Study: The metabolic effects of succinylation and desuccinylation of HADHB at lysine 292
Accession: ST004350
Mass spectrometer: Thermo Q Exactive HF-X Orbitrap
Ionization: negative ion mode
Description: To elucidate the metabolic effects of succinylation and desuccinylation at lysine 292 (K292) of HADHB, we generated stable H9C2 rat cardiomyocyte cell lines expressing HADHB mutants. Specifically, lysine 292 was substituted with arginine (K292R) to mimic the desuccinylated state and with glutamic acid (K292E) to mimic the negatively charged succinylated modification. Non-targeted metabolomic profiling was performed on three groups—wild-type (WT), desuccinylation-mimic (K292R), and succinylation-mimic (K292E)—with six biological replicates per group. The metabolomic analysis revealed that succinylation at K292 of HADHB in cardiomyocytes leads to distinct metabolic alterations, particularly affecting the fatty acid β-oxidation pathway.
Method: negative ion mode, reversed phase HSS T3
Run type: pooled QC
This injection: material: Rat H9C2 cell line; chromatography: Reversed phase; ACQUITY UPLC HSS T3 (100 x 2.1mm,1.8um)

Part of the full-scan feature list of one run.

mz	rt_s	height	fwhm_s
473.1090	40	1.3e6	4
213.0853	40	1.2e6	4
227.1010	41	4.3e6	4
154.0614	41	2.4e6	11
110.9842	42	5.3e6	3
135.0484	42	2.9e6	3
390.8011	43	6.2e6	2
296.8217	43	6.0e6	4
450.7591	43	5.9e6	2
448.7634	43	5.8e6	4
216.8804	43	4.8e6	6
238.8628	43	3.7e6	8
397.7306	43	5.6e6	5
368.7524	43	4.5e6	5
702.5359	43	2.8e6	8
367.7519	43	1.8e6	13
544.6263	44	6.2e6	5
486.6643	44	5.9e6	13
556.5947	44	5.4e6	4
602.5891	44	4.8e6	12
427.7061	44	4.2e6	6
798.4219	44	3.9e6	4
398.7283	44	3.8e6	13
516.6423	44	3.4e6	12
390.7097	44	3.3e6	5
543.6250	44	3.2e6	13
398.6948	44	3.1e6	5
546.6241	44	3.1e6	5
494.6517	44	2.8e6	4
495.6496	44	2.2e6	10
611.5656	44	2.0e6	5
792.4218	45	5.7e6	4
228.8125	45	5.3e6	5
346.7278	45	5.3e6	4
332.7493	45	5.3e6	6
166.8596	45	5.1e6	4
580.5569	45	5.0e6	5
582.6409	45	5.0e6	12
810.3953	45	4.9e6	4
156.8769	45	4.8e6	7
